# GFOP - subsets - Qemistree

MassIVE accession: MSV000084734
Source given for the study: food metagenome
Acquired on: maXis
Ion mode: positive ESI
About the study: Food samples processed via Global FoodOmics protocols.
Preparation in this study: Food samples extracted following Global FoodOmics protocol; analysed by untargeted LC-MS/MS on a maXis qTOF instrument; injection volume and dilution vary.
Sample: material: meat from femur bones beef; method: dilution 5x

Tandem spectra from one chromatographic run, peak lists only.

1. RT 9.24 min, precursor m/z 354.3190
184.073|1000
264.269|747
125.000|162
265.271|142
236.238|84
185.077|82
256.267|47
184.029|40
82.067|30

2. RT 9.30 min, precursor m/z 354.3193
184.073|1000
264.268|710
125.000|289
86.097|193
265.268|128
117.073|105
185.077|54

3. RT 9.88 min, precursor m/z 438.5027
438.503|1000
184.075|31

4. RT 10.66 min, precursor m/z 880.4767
305.981|1000
880.477|483
306.980|204
307.986|55
303.987|49
575.503|41
184.073|40
878.488|38
104.108|30
283.996|30
576.499|25
288.974|24
625.520|23
794.417|21

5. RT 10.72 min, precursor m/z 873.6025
873.599|1000
575.505|81
283.998|81
184.074|65
389.247|46
268.004|43
157.123|38
576.511|37
175.134|36
679.466|34
505.330|29
331.203|29
303.989|28
117.092|28
737.499|28
157.103|27
447.289|25
813.518|24
680.464|23
758.567|23
812.527|22
305.978|22
99.079|22
322.023|22
840.482|22

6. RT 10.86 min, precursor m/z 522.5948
522.599|1000
184.076|271
381.325|50
520.581|42
270.312|33

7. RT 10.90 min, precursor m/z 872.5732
872.575|1000
283.999|110
268.005|81
575.496|67
475.288|66
184.076|62
533.331|61
200.123|55
870.602|52
650.411|50
812.519|50
417.253|47
765.501|44
87.046|43
707.451|43
591.369|41
649.418|38
628.539|35
502.323|34

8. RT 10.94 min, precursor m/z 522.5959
522.596|1000
184.072|248
520.579|73
190.902|35

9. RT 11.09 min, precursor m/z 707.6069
707.608|1000
184.073|127
705.599|73
705.466|62
705.807|47

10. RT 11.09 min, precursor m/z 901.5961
901.597|1000
184.074|46
475.287|43
707.453|42
765.502|42
99.081|38
780.551|35
417.249|32
203.120|31
649.405|31
533.331|29
899.121|28
591.368|25
305.986|25
157.123|24
87.042|23
200.121|23
229.143|21
899.622|21
721.489|20
592.382|20
781.563|20

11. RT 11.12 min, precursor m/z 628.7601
628.758|1000
585.533|90

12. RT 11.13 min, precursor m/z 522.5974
522.597|1000
184.071|149
520.576|85
115.965|37

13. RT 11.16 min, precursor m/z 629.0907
629.092|1000
389.250|38
563.376|29

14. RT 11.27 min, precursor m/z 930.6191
930.619|1000
184.074|185
759.568|77
758.565|57
707.463|56
928.132|48
533.334|45
417.248|42
765.505|41
591.372|39
708.459|35
780.558|34
823.542|32
649.412|32
305.977|30
928.647|29
766.494|27
760.568|27
200.121|22
650.416|22

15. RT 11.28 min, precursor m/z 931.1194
931.120|1000
184.073|128
823.540|56
475.290|44
707.454|40
200.121|40
759.572|40
928.646|40
591.382|38
765.502|36
762.504|34
359.204|29
649.410|26
760.571|25
780.551|25
186.126|23
533.328|22
99.078|21
117.092|21
796.536|20
190.896|20

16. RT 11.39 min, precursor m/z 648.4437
648.440|1000
264.269|238
645.555|88
236.234|63
250.251|50
265.268|49
563.384|43
282.273|41
632.633|41
438.296|37
409.265|34
380.244|34
621.417|32
646.546|31
467.316|30
351.220|27
389.250|27

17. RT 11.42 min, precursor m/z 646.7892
264.268|1000
438.286|470
447.291|467
505.335|315
380.243|273
351.222|255
250.257|248
467.301|229
563.382|208
282.283|201
632.434|196
525.839|192
452.288|185
380.744|182
389.250|182
409.266|180
233.179|178
554.355|178

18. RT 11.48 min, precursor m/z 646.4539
264.269|1000
632.427|388
409.268|277
632.643|273
236.236|258
394.243|208
496.339|208
563.395|206
250.250|189
380.247|188
438.283|188
505.332|180
632.767|170
282.279|155
389.254|146

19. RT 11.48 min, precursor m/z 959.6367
959.640|1000
788.550|101
789.560|85
790.527|82
729.477|61
957.652|54
881.600|49
823.529|48
707.455|46
765.494|41
649.419|40
730.483|38
957.157|37
87.043|36
791.544|34
591.358|34

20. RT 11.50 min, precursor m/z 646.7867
264.270|1000
236.236|503
250.255|220
438.780|173
252.269|139
447.296|139
409.763|136
254.244|114
533.326|112
265.270|111
632.635|104
282.285|101
563.375|97
633.642|94
115.964|89
621.417|87

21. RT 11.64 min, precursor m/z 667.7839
667.788|1000
651.426|73
447.293|72
467.308|44
621.420|42
417.252|34
409.265|32
651.767|30
505.342|29
510.330|29

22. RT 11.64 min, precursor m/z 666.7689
666.773|1000
447.297|87
475.285|71
651.420|53
652.100|51
452.279|50
649.409|46
409.261|44
452.793|44
417.263|42
651.788|42

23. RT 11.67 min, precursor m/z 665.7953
651.767|1000
651.431|941
475.289|805
447.289|793
389.247|698
417.244|681
409.271|621
481.306|592
400.761|586
438.291|580
621.420|568
663.436|550
452.290|544
496.335|539
533.320|497
649.430|468
467.309|461

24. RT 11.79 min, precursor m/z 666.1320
495.268|1000
551.332|985
607.391|523
496.271|474
439.205|361
552.338|359
663.449|329
608.389|265
664.454|182
563.376|137
447.285|93
186.124|89
440.210|87
497.279|86
505.330|86
383.151|80
409.769|77

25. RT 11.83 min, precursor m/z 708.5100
607.393|1000
551.329|811
663.453|732
495.269|679
552.335|382
664.456|382
608.397|332
496.268|330
439.203|141
644.601|139
665.458|109
609.399|79
553.340|77
645.599|75
686.455|72
705.796|68
497.277|52
687.136|49
686.127|47

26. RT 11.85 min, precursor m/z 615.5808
615.581|1000

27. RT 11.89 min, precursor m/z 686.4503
686.448|1000
452.288|57
671.114|51
670.779|49
417.248|46
481.304|39
533.341|37
365.223|33
539.843|31
475.294|30
87.044|30
423.263|28
394.235|25
671.444|24

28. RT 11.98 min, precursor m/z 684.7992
452.281|1000
670.788|805
559.515|746
365.227|639
563.375|580
621.411|574
417.247|556
679.470|509
423.262|503
554.365|485
438.789|456

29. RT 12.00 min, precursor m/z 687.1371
687.135|1000
685.443|296
496.332|44
670.776|44
467.301|29
438.791|28
467.800|25
351.232|25

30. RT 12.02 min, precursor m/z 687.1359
687.137|1000
685.441|387
563.378|45
447.288|38
505.324|37
389.260|34
157.106|32
525.352|31
496.325|28

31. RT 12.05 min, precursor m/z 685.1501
351.216|1000
679.463|680
467.305|582
533.329|516

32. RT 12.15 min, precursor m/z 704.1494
690.460|1000
423.264|766
690.116|752
510.334|635
475.277|617
417.247|536
481.307|527
539.850|518
452.291|406
691.137|392
453.289|378
534.327|360

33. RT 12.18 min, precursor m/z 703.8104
690.131|1000
690.469|975
649.420|687
481.308|667
690.801|617
475.285|588
591.366|551
423.264|522
452.285|502
510.330|407
394.252|358
200.122|354
481.811|350
87.045|325

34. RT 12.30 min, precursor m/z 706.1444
706.144|1000
409.269|52
679.452|40
496.335|37

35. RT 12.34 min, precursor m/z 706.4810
706.482|1000
621.428|55
496.334|54
389.253|46
342.215|43

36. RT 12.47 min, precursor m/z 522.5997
522.599|1000
520.576|173

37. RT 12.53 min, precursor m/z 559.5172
559.519|1000
559.384|101
559.448|52

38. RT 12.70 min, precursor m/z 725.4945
725.495|1000
685.435|194
686.448|119
363.285|72
409.264|70
184.074|64
554.372|63

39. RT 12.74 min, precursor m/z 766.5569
184.074|1000
164.008|179
625.516|159
723.494|129
603.535|126
120.966|92
185.076|68
626.524|61
724.500|51
744.493|37
627.534|30
604.536|30
480.346|28
763.507|26
182.018|25
725.497|24
526.330|23
124.998|22
744.154|20

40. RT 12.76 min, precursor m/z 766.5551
184.074|1000
164.007|186
625.513|141
723.490|97
603.529|73
120.966|70
724.498|50
626.521|47
185.079|45
604.542|40
744.499|35
627.524|33
101.073|28
643.532|26
744.155|24
